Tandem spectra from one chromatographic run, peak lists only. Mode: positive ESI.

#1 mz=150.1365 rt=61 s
m/z,relative abundance (%)
88.950,20.9
100.952,12.2
106.065,13.5
107.069,15.4
107.086,19.2
116.930,13.3
118.058,15.7
120.078,17.1
122.939,16.8
134.095,37.9
135.104,100.0
136.103,13.3

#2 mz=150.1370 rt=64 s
m/z,relative abundance (%)
93.068,10.0
107.073,7.5
116.927,8.1
120.080,15.7
134.095,43.0
134.943,19.8
134.975,8.4
135.103,100.0
135.180,2.7
136.104,6.8
137.084,4.4
148.110,10.3

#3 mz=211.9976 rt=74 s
m/z,relative abundance (%)
88.951,20.8
97.960,29.5
101.005,17.6
106.964,41.4
111.961,21.8
115.967,45.8
122.952,14.1
124.972,37.8
125.967,19.2
130.938,18.9
133.980,23.1
134.945,10.9
136.919,18.3
136.947,20.2
138.962,12.2
140.952,9.9
142.984,100.0
143.084,12.8
143.100,14.1
148.947,14.4
150.960,16.0
151.033,14.7
154.986,19.6
156.970,17.9
158.081,10.6
158.964,14.7
160.911,18.3
162.910,14.1
163.968,22.4
168.916,17.3
170.926,8.7
170.957,15.1
178.922,11.9
194.981,10.9
195.905,19.2
205.936,12.8

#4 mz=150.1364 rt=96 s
m/z,relative abundance (%)
93.055,11.2
106.061,13.2
107.074,13.0
110.032,11.5
116.933,13.0
119.068,17.0
120.080,26.0
121.083,17.0
122.096,14.0
134.095,68.0
135.103,100.0
135.124,18.2
136.084,9.5
136.107,27.8
136.154,4.5
137.075,5.7
139.061,12.0
148.112,11.5

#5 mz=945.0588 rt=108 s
m/z,relative abundance (%)
217.078,100.0
715.375,72.4
754.530,100.0
773.835,67.2
774.145,60.3
864.902,60.3

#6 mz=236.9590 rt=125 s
m/z,relative abundance (%)
108.958,5.5
134.940,18.7
152.902,6.2
152.950,32.9
154.929,14.2
160.911,9.7
161.093,17.7
164.973,9.0
166.906,17.7
167.921,12.8
168.926,12.8
170.965,12.8
177.912,18.0
178.911,13.5
180.921,20.1
182.943,15.9
186.935,13.5
196.923,18.7
198.920,34.9
199.917,16.3
200.926,100.0
202.934,12.8
203.132,5.5
216.931,20.1
218.937,31.5
219.937,14.9
220.948,14.2
234.940,39.5

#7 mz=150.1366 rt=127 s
m/z,relative abundance (%)
57.989,9.5
103.053,9.8
105.055,10.5
107.086,15.3
119.058,11.2
120.081,25.8
121.081,11.2
124.971,12.6
134.097,54.6
134.941,13.0
135.105,100.0
135.134,12.1
136.915,5.6
137.108,8.6
148.117,11.2

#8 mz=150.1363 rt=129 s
m/z,relative abundance (%)
91.054,13.5
94.069,16.1
107.069,4.1
116.930,9.4
118.063,10.7
120.078,14.6
132.079,12.0
134.094,41.7
134.938,9.4
135.103,100.0
136.101,9.6
138.091,13.0

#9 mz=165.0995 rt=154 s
m/z,relative abundance (%)
102.952,12.1
105.069,8.2
106.963,14.8
115.968,15.6
118.996,12.7
121.063,14.8
124.973,52.9
127.938,11.7
128.978,6.8
129.037,11.7
133.924,8.2
133.979,100.0
134.910,5.7
134.942,16.2
138.958,12.1
142.979,39.6
143.994,12.3
146.947,13.7
149.126,13.3
156.987,7.6
163.123,10.2

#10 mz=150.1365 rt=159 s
m/z,relative abundance (%)
106.005,11.9
116.931,12.4
117.055,11.6
120.077,27.2
122.094,14.2
134.095,65.7
135.105,100.0
136.106,16.9
137.047,12.1
138.948,9.2

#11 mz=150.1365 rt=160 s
m/z,relative abundance (%)
106.065,13.0
107.072,9.7
120.078,7.2
121.079,6.0
122.098,9.7
133.888,8.8
134.096,42.0
135.103,100.0
135.834,3.2
135.938,7.5
136.106,23.8
136.131,7.7
136.894,3.2
138.065,6.7

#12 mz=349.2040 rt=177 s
m/z,relative abundance (%)
145.122,72.8
146.971,95.7
147.082,87.1
151.118,51.4
183.032,64.3
193.902,62.9
220.895,92.8
226.997,90.0
229.924,60.0
235.862,70.0
236.905,50.0
246.890,54.3
252.915,45.7
265.072,100.0
270.943,57.1
272.892,74.3
274.060,64.3
284.883,67.1
286.258,52.8
288.891,70.0
297.066,78.6
303.176,84.3

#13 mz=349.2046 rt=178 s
m/z,relative abundance (%)
141.051,70.8
160.120,90.8
165.053,90.8
198.959,86.1
209.953,98.5
210.944,92.3
216.027,70.8
222.893,76.9
231.938,92.3
241.083,76.9
242.959,70.8
243.903,98.5
247.876,84.6
247.935,93.8
251.881,35.4
258.909,84.6
260.905,27.7
260.928,93.8
269.921,84.6
275.846,98.5
292.896,75.4
301.819,24.6
330.865,76.9
339.390,89.3
341.351,58.5
347.174,100.0

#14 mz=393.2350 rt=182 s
m/z,relative abundance (%)
118.093,83.3
120.078,61.1
126.123,79.2
135.065,72.2
149.023,95.8
152.951,56.9
159.089,73.6
171.027,70.8
175.072,56.9
177.124,62.5
197.079,76.4
197.938,93.0
227.069,70.8
240.872,61.1
240.916,91.6
253.960,69.5
266.931,94.5
269.032,70.8
272.001,66.6
276.891,70.8
277.096,62.5
299.988,100.0
303.147,56.9
305.696,70.8
307.124,59.7
313.142,94.5
338.887,83.3
343.051,97.2
348.097,69.5
352.911,93.0
366.106,88.8
368.120,70.8
371.357,58.3
373.877,62.5
376.418,68.0
378.207,84.7

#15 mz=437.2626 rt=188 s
m/z,relative abundance (%)
108.052,58.9
177.914,43.1
218.073,31.6
224.888,32.6
225.049,52.6
230.060,33.7
235.159,36.8
237.101,33.7
239.232,41.1
272.961,36.8
283.075,58.9
288.945,45.3
289.872,58.9
290.004,29.5
294.878,70.5
295.854,46.3
302.881,57.9
306.866,100.0
309.357,98.9
309.851,51.6
321.887,34.7
324.857,65.3
337.171,46.3
338.862,49.5
340.869,34.7
345.226,58.9
352.866,44.2
354.787,45.3
360.878,53.7
376.920,63.1
377.863,62.1
380.860,52.6
394.029,52.6
416.032,32.6
419.315,64.2
421.212,65.3

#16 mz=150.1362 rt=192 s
m/z,relative abundance (%)
90.978,5.7
94.061,7.4
103.053,6.3
105.006,7.6
105.069,5.9
106.067,6.3
116.948,3.6
119.071,3.9
120.081,28.8
120.959,7.7
122.097,6.1
122.864,4.3
131.164,6.5
133.074,5.8
134.044,5.1
134.095,49.0
134.945,8.4
135.104,100.0
136.108,31.5
136.973,5.1
137.113,3.9
148.105,5.5

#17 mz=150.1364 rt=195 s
m/z,relative abundance (%)
47.044,3.9
93.076,4.8
100.913,3.0
107.070,9.3
108.077,5.2
118.074,6.4
118.964,6.3
120.080,29.4
121.084,4.4
134.096,43.5
134.878,5.3
134.944,8.5
134.982,6.6
135.012,4.4
135.103,100.0
135.857,2.9
136.108,8.3
145.011,6.8
145.878,2.3
148.108,4.1

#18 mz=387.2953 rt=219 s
m/z,relative abundance (%)
99.989,15.0
121.097,12.4
125.091,9.6
137.059,9.8
155.038,11.1
172.057,8.9
175.109,12.4
178.118,48.6
184.937,16.1
197.105,10.5
205.130,100.0
206.132,20.5
209.040,9.8
213.114,10.0
219.177,12.4
221.117,10.5
223.143,10.9
224.945,10.2
241.116,12.2
249.068,12.0
256.877,9.1
259.130,10.5
270.894,12.2
271.147,12.9
285.350,12.2
287.850,13.7
294.895,8.7
299.186,9.8
307.833,10.5
310.163,12.9
312.921,10.7
318.970,10.9
327.179,8.7
334.855,10.2
352.879,10.0
368.888,8.7

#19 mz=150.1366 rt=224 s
m/z,relative abundance (%)
93.069,6.1
100.951,4.6
105.073,7.2
106.065,26.0
107.070,5.2
116.928,5.9
118.061,5.4
119.071,5.2
120.080,26.3
121.084,6.6
122.095,5.2
132.080,4.6
133.083,7.3
133.138,2.6
134.096,68.4
134.937,5.3
135.104,100.0
135.178,2.5
136.107,16.3
137.108,5.2
143.957,4.6
144.842,4.1
148.108,5.3

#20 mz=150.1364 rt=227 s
m/z,relative abundance (%)
105.073,4.0
106.063,4.5
107.073,4.2
116.930,2.3
117.060,4.0
120.080,20.6
121.090,3.2
132.079,5.5
134.096,41.0
134.945,5.3
135.104,100.0
136.104,9.9
137.113,4.0

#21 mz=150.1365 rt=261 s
m/z,relative abundance (%)
90.980,3.4
94.065,5.9
106.063,2.6
107.075,4.2
108.071,2.2
108.985,4.4
112.955,4.0
116.937,3.0
118.067,4.0
120.079,19.5
121.092,4.3
122.098,3.3
134.096,64.4
134.130,3.9
135.058,3.0
135.104,100.0
135.160,2.1
136.107,17.3

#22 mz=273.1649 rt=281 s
m/z,relative abundance (%)
105.068,33.2
107.085,69.3
113.984,64.6
121.101,34.7
145.100,32.1
147.113,30.3
161.131,25.6
165.130,26.5
181.092,25.2
206.108,41.2
217.106,27.8
222.137,52.5
226.120,29.0
231.142,54.6
235.126,49.2
244.132,100.0
253.135,43.7
262.144,24.7

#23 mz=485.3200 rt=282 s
m/z,relative abundance (%)
111.089,7.4
151.070,8.0
158.079,7.7
169.050,10.2
177.090,7.5
179.031,7.9
179.098,7.8
213.167,8.4
215.140,9.5
223.092,7.1
238.144,8.2
266.181,8.4
286.235,7.8
291.142,8.9
317.213,7.4
319.246,21.0
320.242,7.7
337.252,29.1
338.263,11.2
401.847,8.9
407.701,7.1
411.286,8.7
411.677,8.4
412.286,100.0
413.290,38.9
414.289,18.9
430.069,7.1
430.294,66.7
431.294,22.8
432.299,12.8
435.057,8.2
448.306,9.1
449.298,9.6
467.788,9.1
470.289,8.9
477.275,8.4

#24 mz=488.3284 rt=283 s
m/z,relative abundance (%)
96.993,37.4
157.079,37.4
157.097,42.9
195.098,35.4
197.121,43.5
239.131,27.2
260.915,40.8
273.139,46.2
276.004,29.9
291.131,34.0
293.881,49.6
299.169,36.7
307.187,26.5
316.801,46.9
330.919,34.7
337.855,49.0
368.880,31.3
373.847,38.1
385.820,41.5
389.248,28.6
392.814,31.3
411.107,29.9
412.848,34.7
413.263,100.0
414.208,40.1
414.265,32.0
427.299,34.7
427.830,34.7
431.266,34.7
433.265,32.0
443.855,38.8
455.265,39.5
470.288,79.6
471.289,27.2
473.287,41.5
485.312,26.5

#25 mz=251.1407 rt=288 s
m/z,relative abundance (%)
97.993,8.8
109.099,14.5
110.072,16.4
117.959,23.8
121.028,49.3
122.038,14.2
124.991,13.1
132.960,14.5
134.933,4.9
148.942,9.9
149.057,100.0
149.117,15.6
150.066,19.7
172.117,12.1
176.971,19.7
177.093,9.3
186.935,10.1
188.962,12.1
192.944,24.1
198.931,17.0
204.081,13.7
205.111,13.7
205.121,12.6
209.110,10.7
216.946,14.5
221.046,9.3
234.948,34.0
238.873,8.5

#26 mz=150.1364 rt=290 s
m/z,relative abundance (%)
93.067,3.1
94.075,3.8
103.053,2.5
104.009,2.1
104.058,3.2
105.065,2.3
107.075,2.8
109.087,2.3
115.051,2.1
118.063,7.3
119.075,2.2
119.950,2.1
120.081,10.4
121.083,4.5
122.100,2.5
134.097,46.4
135.103,100.0
135.142,2.9
136.107,9.3
137.055,2.5
137.178,2.0
139.096,2.9
148.112,2.8

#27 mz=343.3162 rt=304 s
m/z,relative abundance (%)
105.958,15.6
109.104,12.6
127.952,7.2
133.109,10.9
136.989,11.6
165.176,12.6
165.975,14.4
172.849,9.4
176.006,13.9
183.081,11.4
183.175,12.9
184.184,9.2
207.032,7.9
208.897,19.3
211.077,14.6
212.105,11.9
232.925,13.6
240.233,100.0
241.068,6.2
241.235,10.2
242.979,6.2
243.127,10.9
249.078,5.2
261.868,15.6
263.927,14.9
278.899,7.7
281.919,15.3
295.204,10.2
298.888,9.4
299.921,10.9
300.914,8.9
302.113,11.1
313.200,10.2
331.217,8.4
335.097,13.1

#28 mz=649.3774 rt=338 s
m/z,relative abundance (%)
139.070,73.3
158.966,49.3
195.073,64.0
196.064,62.7
199.094,64.0
221.114,74.7
228.036,66.7
267.134,70.7
273.090,74.7
310.925,84.0
316.083,48.0
327.169,58.7
335.216,49.3
336.179,45.3
339.185,45.3
350.263,46.6
366.854,49.3
413.213,52.0
415.133,100.0
437.195,68.0
438.192,73.3
464.926,74.7
469.339,44.0
487.271,76.0
487.299,49.3
497.805,78.6
501.279,53.3
513.093,96.0
518.277,50.6
520.762,53.3
569.783,81.3
572.804,70.7
603.864,66.7
632.838,65.3
646.342,49.3
646.423,69.3

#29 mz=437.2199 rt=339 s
m/z,relative abundance (%)
97.060,44.5
121.059,32.2
129.041,48.0
133.074,45.9
136.059,54.8
139.108,32.9
177.130,45.2
205.114,42.5
207.127,28.8
211.089,43.2
223.170,45.2
229.074,32.2
250.185,30.1
254.941,32.9
259.099,31.5
276.895,37.0
283.055,30.8
294.889,41.8
295.152,37.0
298.932,30.8
302.933,39.7
303.121,100.0
304.123,45.2
307.143,48.6
309.130,34.3
313.139,45.9
329.152,33.6
336.164,31.5
339.174,47.2
347.163,33.6
349.432,33.6
351.150,35.6
363.959,53.4
380.255,32.2
410.140,30.8
435.252,32.9

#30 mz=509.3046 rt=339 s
m/z,relative abundance (%)
101.055,64.7
107.967,76.5
137.036,89.7
139.037,100.0
157.961,73.5
168.058,97.0
170.994,70.6
181.085,75.0
223.086,97.0
238.037,86.8
255.132,76.5
262.019,60.3
273.083,60.3
279.205,72.1
291.165,60.3
292.124,100.0
308.882,85.3
311.153,76.5
317.199,76.5
319.194,72.1
326.050,70.6
336.219,70.6
341.164,72.1
353.193,69.1
355.849,79.4
371.347,86.8
394.951,80.9
398.269,80.9
400.859,85.3
409.930,72.1
422.153,98.5
435.157,77.9
464.801,63.3
481.105,76.5
489.294,80.9
507.218,77.9

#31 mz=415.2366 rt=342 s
m/z,relative abundance (%)
91.055,8.3
101.055,8.3
107.085,15.9
109.062,5.9
111.045,5.7
119.085,100.0
120.092,8.2
121.092,7.9
125.102,6.6
133.060,7.2
135.080,9.5
139.005,5.9
144.928,9.0
150.130,8.2
157.105,10.6
169.107,7.9
171.007,9.0
181.115,6.2
188.909,7.7
193.088,5.7
230.985,11.5
284.857,7.0
284.887,8.0
290.215,6.3
291.859,6.0
292.917,9.3
297.903,9.5
303.128,9.2
320.900,6.3
332.116,9.2
354.878,7.2
360.879,6.7
361.878,6.2
371.194,6.5
390.877,7.0
408.964,6.3

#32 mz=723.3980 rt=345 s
m/z,relative abundance (%)
158.964,54.3
193.083,58.0
227.946,53.1
243.127,58.0
255.167,65.4
260.138,49.4
267.121,63.0
282.119,72.8
291.196,77.8
293.139,100.0
309.131,70.4
331.184,85.2
334.132,53.1
348.191,66.6
349.143,82.7
351.180,54.3
375.173,58.0
411.233,59.3
432.223,87.6
435.203,60.5
437.180,50.6
439.172,64.2
447.280,49.4
451.253,53.1
456.775,66.6
481.254,55.5
521.122,71.6
521.276,59.3
526.958,49.4
533.277,81.5
545.999,54.3
561.301,71.6
578.994,75.3
588.341,50.6
590.762,56.8
617.072,76.5

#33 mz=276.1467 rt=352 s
m/z,relative abundance (%)
95.084,21.6
97.030,17.0
98.979,28.3
105.070,35.7
106.072,13.3
107.088,12.9
109.099,14.8
112.989,27.2
113.023,13.7
117.996,13.3
131.001,100.0
134.943,20.3
143.002,13.5
145.100,13.3
147.031,12.9
149.013,20.5
149.097,12.9
152.985,13.7
156.037,49.9
158.997,21.8
159.122,12.9
160.082,13.5
165.043,14.6
167.095,12.9
187.949,15.7
188.971,13.5
191.019,46.6
193.033,15.9
194.943,22.0
195.019,13.7
195.103,23.5
206.079,13.1
209.009,15.5
218.124,12.9
245.043,13.5
247.134,17.7

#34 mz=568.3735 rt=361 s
m/z,relative abundance (%)
103.059,9.8
105.071,6.9
141.986,9.8
158.964,12.5
171.122,11.2
184.070,100.0
185.077,11.3
186.087,7.1
197.086,7.8
205.080,8.1
209.078,7.8
226.953,7.3
235.129,9.5
249.144,9.0
262.858,7.3
263.203,9.8
277.144,7.1
294.930,9.8
295.149,8.6
311.129,8.5
320.896,9.8
323.150,11.8
325.142,7.6
331.228,10.7
339.024,7.8
410.887,7.4
420.283,7.3
429.253,6.9
439.219,10.3
440.918,8.3
445.850,6.9
447.263,8.6
450.848,7.1
505.356,7.8
523.228,7.3
545.256,9.5

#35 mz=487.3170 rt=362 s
m/z,relative abundance (%)
113.057,76.5
134.998,82.4
218.959,64.7
220.940,88.3
234.102,60.3
234.910,70.6
237.111,66.2
249.113,76.5
251.834,88.3
252.125,100.0
258.053,70.6
260.932,61.8
269.115,58.8
297.184,66.2
305.131,66.2
317.139,44.1
323.125,54.4
323.182,82.4
327.097,52.9
343.049,66.2
347.134,48.5
374.854,54.4
376.420,52.9
382.821,83.8
387.172,60.3
398.246,82.4
404.790,58.8
411.020,79.4
411.181,50.0
425.058,78.0
426.170,69.1
427.169,64.7
447.238,41.2
452.900,55.9
469.262,73.5
485.248,69.1

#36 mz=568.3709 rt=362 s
m/z,relative abundance (%)
111.077,11.0
136.055,14.2
158.996,14.5
176.038,14.2
184.073,100.0
191.138,11.9
209.124,13.1
221.114,11.9
263.193,12.5
293.059,10.8
293.132,15.7
296.885,16.0
311.181,11.0
313.905,23.0
319.148,14.8
322.875,10.5
337.893,13.1
342.931,14.0
347.208,10.2
361.175,10.5
365.142,14.5
368.890,15.7
373.241,11.3
379.845,18.6
405.274,11.9
410.887,13.4
414.829,14.2
428.944,11.3
436.250,14.2
453.866,13.1
464.837,14.8
478.229,11.9
492.836,13.4
509.215,16.0
539.389,13.4
566.284,14.5

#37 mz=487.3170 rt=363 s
m/z,relative abundance (%)
107.086,78.7
117.998,69.3
137.057,64.0
137.097,74.7
139.042,100.0
159.037,77.4
179.104,68.0
185.039,88.0
197.114,69.3
205.080,66.7
216.920,77.4
219.133,90.7
221.147,84.0
246.106,81.3
247.889,65.4
252.182,61.4
256.890,84.0
277.147,50.7
285.879,50.7
287.945,69.3
292.880,64.0
310.865,50.7
317.217,78.7
324.059,89.3
329.882,57.3
337.184,86.7
343.211,66.7
352.860,53.4
375.212,58.7
375.246,54.7
390.845,58.7
404.838,57.3
407.168,69.3
411.823,70.7
429.265,68.0
431.127,65.4

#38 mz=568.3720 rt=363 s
m/z,relative abundance (%)
104.107,30.4
104.143,10.6
121.125,9.9
125.000,10.4
146.986,10.2
161.061,13.8
175.152,8.6
184.074,100.0
185.071,10.2
207.100,13.2
208.107,9.9
221.111,11.0
249.163,8.6
258.107,11.4
280.914,9.1
293.043,9.1
293.139,8.2
295.149,11.2
297.905,11.0
301.090,8.6
306.213,11.2
334.205,9.9
337.107,8.4
367.185,10.4
372.845,9.7
386.901,9.7
389.862,9.7
405.178,10.8
421.814,11.9
494.290,8.9
507.268,9.3
510.824,9.5
550.300,9.1
550.338,9.5
552.347,8.4
565.237,10.6

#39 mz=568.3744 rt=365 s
m/z,relative abundance (%)
104.107,40.4
105.115,4.7
125.000,2.9
141.075,3.6
179.098,3.7
184.073,100.0
185.076,8.7
186.074,3.4
193.088,3.2
203.031,3.1
221.120,3.4
223.131,4.4
240.098,2.9
252.137,4.4
258.113,8.2
272.170,2.8
281.177,3.0
282.912,3.0
286.940,3.7
301.073,3.0
305.127,2.8
311.135,2.9
332.860,3.0
346.222,3.7
363.094,3.6
375.096,3.2
385.262,3.4
386.283,2.9
451.291,2.8
454.824,2.7
470.030,3.7
522.240,3.1
550.337,3.7
565.386,2.8
566.335,3.2
566.386,3.0

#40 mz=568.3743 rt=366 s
m/z,relative abundance (%)
101.951,13.4
104.107,51.3
135.003,12.0
143.084,15.7
149.090,13.4
157.018,12.0
163.017,32.8
166.067,16.2
181.083,15.7
184.071,100.0
185.081,15.7
191.105,15.7
213.173,11.1
227.169,16.8
245.894,13.7
247.203,13.4
251.130,13.4
259.144,14.8
263.164,13.4
266.903,15.1
278.902,20.5
287.206,15.4
300.880,14.2
311.137,17.4
323.175,11.7
343.123,15.7
347.230,11.4
386.275,12.5
392.831,16.2
399.263,11.4
410.326,12.2
433.291,12.0
454.820,13.1
513.319,13.1
550.398,12.8
551.333,15.4

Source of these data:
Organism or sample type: Acropora yongei
MS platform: maXis
Study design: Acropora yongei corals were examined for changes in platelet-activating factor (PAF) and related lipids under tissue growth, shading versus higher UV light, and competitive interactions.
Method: C18 UPLC, positive ESI, maXis Q-TOF
Extract: 70% methanol
Material: coral tissue extract
Data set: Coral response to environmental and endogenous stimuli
